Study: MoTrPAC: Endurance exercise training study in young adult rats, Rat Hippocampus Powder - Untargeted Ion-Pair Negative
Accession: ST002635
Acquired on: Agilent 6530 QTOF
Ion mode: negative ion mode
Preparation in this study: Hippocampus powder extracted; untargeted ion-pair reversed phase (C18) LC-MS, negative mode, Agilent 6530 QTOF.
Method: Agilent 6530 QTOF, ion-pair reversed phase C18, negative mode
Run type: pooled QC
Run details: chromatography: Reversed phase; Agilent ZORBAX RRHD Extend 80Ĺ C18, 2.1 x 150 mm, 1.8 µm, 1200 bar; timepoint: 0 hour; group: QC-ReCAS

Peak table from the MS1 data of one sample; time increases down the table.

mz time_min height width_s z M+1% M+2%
999.025 14.04 9.6e2 8 - - -
1066.060 14.04 9.4e2 6 - - -
497.168 14.04 9.4e2 11 - - -
1186.063 14.04 9.3e2 10 - - -
941.048 14.04 8.5e2 8 - - -
1084.089 14.04 7.9e2 7 - - -
571.853 14.06 2.6e3 54 - - -
1131.057 14.06 1.6e3 14 - - -
939.051 14.06 1.2e3 7 - - -
1067.051 14.06 1.1e3 6 - - -
1085.056 14.06 1.1e3 21 - - -
1024.042 14.06 9.5e2 6 - - -
731.018 14.06 8.3e2 4 - - -
937.047 14.06 8.0e2 7 - - -
810.042 14.06 7.6e2 5 - - -
715.030 14.06 7.0e2 15 - - -
953.045 14.07 2.1e3 62 - - -
1107.055 14.07 1.5e3 16 - - -
1168.074 14.07 1.3e3 10 - - -
993.041 14.07 1.1e3 21 - - -
486.257 14.07 1.1e3 26 - - -
1008.049 14.07 1.0e3 7 1 84 -
997.042 14.07 1.0e3 13 - - -
1088.059 14.07 9.8e2 11 - - -
947.051 14.07 8.6e2 16 - - -
971.048 14.07 8.3e2 10 - - -
1000.056 14.07 7.5e2 7 - - -
766.047 14.07 7.3e2 13 - - -
770.050 14.07 7.3e2 9 - - -
474.979 14.07 7.1e2 9 - - -
1159.051 14.09 1.8e3 25 - - -
1149.050 14.09 1.8e3 27 - - -
1089.048 14.09 1.8e3 12 - - -
1111.054 14.09 1.7e3 28 - - -
1095.061 14.09 1.4e3 16 - - -
1161.062 14.09 1.4e3 15 - - -
1044.065 14.09 1.3e3 9 - - -
834.047 14.09 1.2e3 20 - - -
1146.072 14.09 9.5e2 9 - - -
872.046 14.09 8.9e2 9 - - -
554.007 14.09 8.1e2 14 - - -
944.054 14.09 8.0e2 12 - - -
918.051 14.09 7.1e2 11 - - -
1054.062 14.09 6.8e2 7 - - -
874.062 14.09 6.7e2 6 - - -
1167.053 14.11 2.1e3 29 - - -
1165.058 14.11 1.8e3 16 - - -
1164.077 14.11 1.3e3 15 - - -
863.042 14.11 7.4e2 7 - - -
402.298 14.11 7.0e2 10 - - -
1115.044 14.12 1.8e3 26 - - -
1127.050 14.12 1.8e3 20 - - -
1189.058 14.12 1.8e3 31 - - -
1095.038 14.12 1.3e3 16 - - -
1017.037 14.12 1.3e3 12 - - -
1087.051 14.12 1.3e3 18 - - -
928.042 14.12 1.1e3 8 - - -
1027.039 14.12 1.1e3 24 - - -
975.045 14.12 1.1e3 9 - - -
978.057 14.12 1.0e3 14 1 84 -
949.032 14.12 1.0e3 23 - - -
841.057 14.12 1.0e3 11 - - -
1025.029 14.12 9.6e2 7 - - -
998.044 14.12 9.1e2 8 - - -
887.026 14.12 8.4e2 10 - - -
911.012 14.12 8.0e2 13 - - -
985.070 14.12 7.7e2 8 - - -
890.053 14.12 6.9e2 15 - - -
832.069 14.12 6.8e2 9 - - -
741.037 14.12 6.8e2 6 - - -
1143.048 14.14 1.9e3 18 - - -
1173.055 14.14 1.8e3 20 - - -
1191.058 14.14 1.6e3 28 - - -
1179.053 14.14 1.5e3 32 - - -
1128.069 14.14 1.5e3 14 - - -
1087.038 14.14 1.4e3 16 - - -
132.924 14.14 1.4e3 22 - - -
1071.042 14.14 1.3e3 22 - - -
995.042 14.14 1.1e3 17 - - -
992.050 14.14 1.1e3 17 - - -
991.042 14.14 1.0e3 15 - - -
969.018 14.14 1.0e3 8 - - -
943.039 14.14 9.4e2 12 - - -
903.032 14.14 9.3e2 7 - - -
959.017 14.14 8.0e2 11 - - -
956.057 14.14 7.9e2 7 - - -
915.023 14.14 7.5e2 14 - - -
895.033 14.14 6.8e2 10 - - -
401.898 14.16 2.5e3 71 - - -
1123.026 14.16 2.2e3 28 - - -
486.876 14.16 2.0e3 57 - - -
1161.046 14.16 1.9e3 8 - - -
1129.051 14.16 1.9e3 25 - - -
1163.056 14.16 1.8e3 20 - - -
1153.050 14.16 1.8e3 20 - - -
1045.038 14.16 1.7e3 29 - - -
1139.055 14.16 1.7e3 28 - - -
1105.051 14.16 1.7e3 26 - - -
1175.052 14.16 1.7e3 25 - - -
1141.052 14.16 1.6e3 19 - - -
1091.043 14.16 1.6e3 26 - - -
1061.042 14.16 1.5e3 24 - - -
494.332 14.16 1.5e3 22 - - -
1067.034 14.16 1.4e3 7 - - -
1037.038 14.16 1.4e3 30 - - -
1055.044 14.16 1.3e3 23 - - -
1050.061 14.16 1.3e3 20 - - -
1142.072 14.16 1.1e3 11 - - -
472.003 14.16 9.5e2 35 - - -
908.048 14.16 9.4e2 15 - - -
936.050 14.16 9.0e2 38 - - -
945.016 14.16 8.5e2 13 - - -
965.033 14.16 8.3e2 24 - - -
876.059 14.16 7.9e2 7 - - -
833.038 14.16 7.3e2 10 - - -
1039.224 14.16 6.6e2 9 - - -
899.023 14.16 6.5e2 11 - - -
1169.056 14.17 2.0e3 28 - - -
1093.050 14.17 1.8e3 29 - - -
1171.055 14.17 1.7e3 29 - - -
1109.048 14.17 1.7e3 30 - - -
1089.034 14.17 1.6e3 21 - - -
1183.056 14.17 1.6e3 24 - - -
1101.049 14.17 1.5e3 19 - - -
1195.060 14.17 1.5e3 20 - - -
1023.048 14.17 1.4e3 20 - - -
1029.042 14.17 1.4e3 18 - - -
1030.058 14.17 1.3e3 10 - - -
1138.063 14.17 1.2e3 14 - - -
938.044 14.17 1.1e3 12 - - -
987.053 14.17 9.0e2 8 - - -
946.059 14.17 8.5e2 9 - - -
1165.925 14.17 8.4e2 17 - - -
1121.052 14.19 1.8e3 28 - - -
1193.058 14.19 1.7e3 20 - - -
1097.051 14.19 1.7e3 24 - - -
1039.037 14.19 1.6e3 29 1 81 102
985.009 14.19 1.4e3 13 - - -
1125.054 14.19 1.4e3 18 - - -
1063.050 14.19 1.4e3 21 - - -
1001.032 14.19 1.3e3 17 - - -
1075.041 14.19 1.3e3 31 - - -
1057.041 14.19 1.2e3 9 - - -
1020.053 14.19 1.2e3 11 - - -
1015.039 14.19 1.2e3 24 - - -
1025.051 14.19 1.1e3 15 1 97 -
987.034 14.19 1.1e3 14 - - -
955.031 14.19 9.3e2 15 - - -
551.031 14.19 8.5e2 12 - - -
923.032 14.19 8.1e2 9 - - -
1099.047 14.21 1.7e3 20 - - -
1069.046 14.21 1.6e3 26 - - -
1142.058 14.21 1.5e3 11 - - -
1131.050 14.21 1.5e3 13 - - -
1165.037 14.21 1.5e3 33 - - -
1085.041 14.21 1.5e3 19 - - -
1176.069 14.21 1.4e3 18 - - -
1079.041 14.21 1.3e3 17 - - -
1009.041 14.21 1.3e3 9 - - -
950.048 14.21 9.0e2 14 - - -
481.301 14.21 8.5e2 14 - - -
913.021 14.21 7.5e2 13 - - -
392.290 14.21 6.9e2 10 - - -
1157.055 14.22 1.9e3 21 - - -
1114.066 14.22 1.7e3 19 - - -
553.301 14.22 1.6e3 5 - - -
1083.050 14.22 1.6e3 28 - - -
1073.048 14.22 1.4e3 29 - - -
1150.062 14.22 1.4e3 15 - - -
1027.016 14.22 1.2e3 17 - - -
1184.069 14.22 1.2e3 21 - - -
974.054 14.22 1.1e3 20 - - -
545.279 14.22 9.7e2 14 - - -
1003.038 14.22 9.6e2 11 - - -
912.040 14.22 7.9e2 8 - - -
1187.047 14.24 2.1e3 11 - - -
1185.054 14.24 1.7e3 26 - - -
1144.067 14.24 1.6e3 21 - - -
1135.045 14.24 1.6e3 26 - - -
1148.067 14.24 1.5e3 16 - - -
1066.054 14.24 1.5e3 11 - - -
999.044 14.24 1.5e3 18 1 61 -
1096.064 14.24 1.1e3 11 - - -
1047.046 14.24 1.1e3 26 - - -
1058.071 14.24 9.7e2 10 - - -
939.035 14.24 9.2e2 10 - - -
963.044 14.24 9.0e2 10 - - -
892.046 14.24 8.9e2 9 - - -
935.023 14.24 8.5e2 22 - - -
1155.051 14.26 1.7e3 28 - - -
1164.063 14.26 1.7e3 19 - - -
1059.044 14.26 1.6e3 25 - - -
1132.063 14.26 1.6e3 17 - - -
1090.057 14.26 1.6e3 17 - - -
1094.060 14.26 1.4e3 18 - - -
1182.065 14.26 1.4e3 24 - - -
1054.054 14.26 1.4e3 14 - - -
948.044 14.26 1.1e3 15 - - -
967.039 14.26 1.0e3 25 - - -
961.037 14.26 1.0e3 11 - - -
1021.025 14.26 9.6e2 8 - - -
979.025 14.26 9.4e2 8 - - -
971.045 14.26 9.2e2 10 - - -
944.018 14.27 8.7e2 14 - - -
910.998 14.27 8.3e2 8 - - -
1151.055 14.29 2.3e3 22 - - -
1125.040 14.29 2.1e3 12 - - -
1177.053 14.29 1.8e3 25 1 77 -
1195.049 14.29 1.7e3 19 - - -
1086.057 14.29 1.6e3 25 - - -
1193.046 14.29 1.6e3 8 - - -
1076.053 14.29 1.5e3 20 - - -
1100.060 14.29 1.4e3 22 - - -
1064.057 14.29 1.4e3 19 - - -
1092.057 14.29 1.4e3 22 - - -
954.048 14.29 1.4e3 24 - - -
407.265 14.29 1.3e3 17 - - -
1018.061 14.29 1.2e3 13 - - -
919.030 14.29 1.2e3 24 1 63 -
1007.042 14.29 1.1e3 31 - - -
1002.049 14.29 1.1e3 18 - - -
1043.037 14.29 1.0e3 10 - - -
469.028 14.29 9.2e2 29 - - -
930.040 14.29 9.2e2 19 - - -
914.035 14.29 7.6e2 8 - - -
923.010 14.29 7.3e2 8 - - -
1072.037 14.31 1.4e3 11 - - -
1009.012 14.31 1.0e3 17 - - -
979.002 14.31 9.6e2 21 - - -
1038.028 14.32 2.3e3 33 - - -
472.262 14.32 2.1e3 7 1 32 -
1196.071 14.32 1.8e3 18 1 108 89
496.312 14.32 1.7e3 26 - - -
1058.044 14.32 1.7e3 20 - - -
1137.049 14.32 1.7e3 25 - - -
1088.056 14.32 1.6e3 11 - - -
1044.050 14.32 1.6e3 16 - - -
1161.051 14.32 1.6e3 9 1 94 -
1098.055 14.32 1.6e3 19 - - -
1010.042 14.32 1.5e3 20 - - -
1082.063 14.32 1.5e3 21 - - -
1004.038 14.32 1.5e3 20 - - -
1118.057 14.32 1.5e3 19 - - -
1016.051 14.32 1.4e3 7 - - -
542.318 14.32 1.4e3 16 - - -
1042.047 14.32 1.4e3 20 - - -
512.308 14.32 1.3e3 25 - - -
1107.047 14.32 1.2e3 7 - - -
994.037 14.32 1.2e3 15 - - -
972.041 14.32 1.2e3 11 - - -
451.304 14.32 1.1e3 5 - - -
112.986 14.32 1.1e3 23 - - -
1028.045 14.32 1.0e3 13 - - -
946.026 14.32 9.8e2 9 - - -
810.598 14.32 9.7e2 9 - - -
993.017 14.32 9.4e2 10 - - -
896.994 14.32 8.4e2 8 - - -
510.293 14.32 6.7e2 17 - - -
1056.055 14.34 2.0e3 18 - - -
573.314 14.34 1.9e3 11 - - -
1146.061 14.34 1.7e3 13 - - -
1147.048 14.34 1.6e3 34 - - -
1102.054 14.34 1.6e3 5 - - -
1126.060 14.34 1.5e3 18 - - -
1170.065 14.34 1.5e3 19 - - -
1032.058 14.34 1.5e3 20 - - -
1136.062 14.34 1.5e3 17 - - -
1065.026 14.34 1.5e3 8 - - -
1194.058 14.34 1.5e3 6 - - -
1036.058 14.34 1.4e3 20 - - -
1074.050 14.34 1.4e3 15 - - -
1031.034 14.34 1.3e3 14 - - -
1081.034 14.34 1.3e3 12 - - -
1022.044 14.34 1.3e3 9 - - -
998.041 14.34 1.2e3 6 - - -
1005.029 14.34 1.2e3 25 - - -
934.042 14.34 1.2e3 17 - - -
1034.051 14.34 1.2e3 21 - - -
1006.066 14.34 1.2e3 9 - - -
990.049 14.34 1.1e3 13 - - -
989.032 14.34 9.9e2 13 - - -
546.276 14.34 8.5e2 7 - - -
933.039 14.34 8.4e2 7 - - -
922.044 14.34 8.2e2 7 - - -
1160.063 14.36 1.9e3 21 - - -
1168.059 14.36 1.7e3 14 - - -
1112.059 14.36 1.7e3 21 - - -
1140.057 14.36 1.6e3 18 - - -
1134.058 14.36 1.6e3 16 - - -
1124.057 14.36 1.5e3 25 - - -
1030.046 14.36 1.4e3 8 - - -
1188.066 14.36 1.3e3 21 - - -
1052.037 14.36 1.3e3 9 - - -
1046.043 14.36 1.3e3 21 - - -
976.042 14.36 1.1e3 20 - - -
586.328 14.36 1.1e3 18 - - -
957.034 14.36 1.0e3 26 - - -
495.328 14.36 9.7e2 11 - - -
900.029 14.36 8.7e2 7 - - -
909.012 14.36 7.4e2 7 - - -
1154.045 14.37 1.7e3 10 - - -
1146.132 14.37 1.0e3 8 - - -
916.036 14.37 8.1e2 13 - - -
973.031 14.37 8.0e2 11 - - -
1007.003 14.39 1.1e3 11 - - -
656.812 14.41 2.0e3 6 - - -
1134.021 14.41 2.0e3 6 1 57 84
787.228 14.41 2.0e3 6 - - -
472.247 14.41 1.9e3 5 - - -
468.272 14.41 1.7e3 6 - - -
1042.012 14.41 1.6e3 6 - - -
1194.021 14.41 1.6e3 6 - - -
1104.014 14.41 1.6e3 5 1 84 -
1138.018 14.41 1.6e3 6 1 76 -
1108.023 14.41 1.5e3 7 - - -
130.940 14.41 1.5e3 6 - - -
1054.040 14.41 1.5e3 14 - - -
586.312 14.41 1.4e3 6 - - -
1032.011 14.41 1.4e3 6 - - -
1114.022 14.41 1.4e3 6 - - -
1049.016 14.41 1.4e3 11 - - -
1018.025 14.41 1.3e3 7 - - -
1129.009 14.41 1.2e3 6 - - -
977.982 14.41 1.2e3 6 - - -
1012.999 14.41 1.1e3 6 - - -
1006.015 14.41 1.1e3 8 - - -
1017.004 14.41 1.1e3 6 - - -
966.009 14.41 1.0e3 6 1 92 -
944.996 14.41 1.0e3 7 - - -
1076.065 14.41 9.3e2 8 - - -
930.006 14.41 9.2e2 7 - - -
1010.995 14.41 8.7e2 7 - - -
390.301 14.41 8.4e2 6 - - -
481.287 14.41 8.4e2 6 - - -
468.097 14.41 8.4e2 6 - - -
957.177 14.42 2.4e3 6 - - -
1154.022 14.42 2.1e3 10 1 60 -
1188.024 14.42 1.8e3 6 - - -
1176.030 14.42 1.7e3 10 - - -
1020.010 14.42 1.7e3 11 - - -
1150.024 14.42 1.7e3 6 - - -
1160.026 14.42 1.6e3 6 - - -
1116.020 14.42 1.6e3 10 - - -
1148.038 14.42 1.6e3 12 - - -
1170.029 14.42 1.6e3 6 - - -
1026.013 14.42 1.5e3 6 - - -
1067.008 14.42 1.5e3 14 - - -
1086.015 14.42 1.5e3 6 1 70 -
1126.025 14.42 1.5e3 6 - - -
1034.015 14.42 1.5e3 10 - - -
702.254 14.42 1.4e3 6 - - -
1159.014 14.42 1.4e3 10 - - -
1149.012 14.42 1.4e3 6 - - -
617.277 14.42 1.4e3 6 - - -
1066.024 14.42 1.3e3 24 - - -
1179.011 14.42 1.3e3 7 - - -
1095.005 14.42 1.3e3 9 - - -
1187.014 14.42 1.3e3 6 - - -
1175.012 14.42 1.2e3 6 - - -
1085.024 14.42 1.2e3 12 - - -
953.012 14.42 1.2e3 6 1 95 -
1037.001 14.42 1.2e3 6 - - -
485.265 14.42 1.2e3 6 - - -
960.009 14.42 1.2e3 9 - - -
946.010 14.42 1.2e3 10 - - -
383.121 14.42 1.1e3 5 - - -
1131.008 14.42 1.1e3 5 - - -
1083.003 14.42 1.1e3 6 - - -
512.292 14.42 1.0e3 5 - - -
962.011 14.42 1.0e3 17 - - -
974.012 14.42 9.7e2 13 - - -
493.322 14.42 9.2e2 6 - - -
1023.003 14.42 8.6e2 5 - - -
924.015 14.42 8.1e2 21 - - -
809.000 14.42 8.1e2 6 - - -
940.993 14.42 7.1e2 9 - - -
922.019 14.42 7.1e2 15 - - -
1129.120 14.42 7.0e2 9 - - -
1098.038 14.44 1.6e3 9 - - -
1147.006 14.44 1.4e3 10 - - -
990.032 14.44 1.2e3 7 - - -
894.008 14.44 1.1e3 7 - - -
944.025 14.44 7.4e2 10 - - -
379.145 14.46 2.0e3 6 - - -
1072.019 14.46 1.7e3 6 - - -
1146.026 14.46 1.6e3 6 - - -
1112.018 14.46 1.6e3 6 - - -
1128.027 14.46 1.5e3 10 - - -
1152.029 14.46 1.4e3 10 - - -
1044.021 14.46 1.4e3 13 - - -
494.283 14.46 1.4e3 6 - - -
1079.019 14.46 1.3e3 17 - - -
1127.124 14.46 1.3e3 6 - - -
1060.013 14.46 1.3e3 5 - - -
934.004 14.46 1.2e3 6 - - -
1075.007 14.46 1.1e3 6 - - -
1024.023 14.46 1.1e3 13 - - -
1002.012 14.46 1.0e3 6 - - -
574.297 14.46 1.0e3 6 - - -
1051.003 14.46 1.0e3 8 - - -
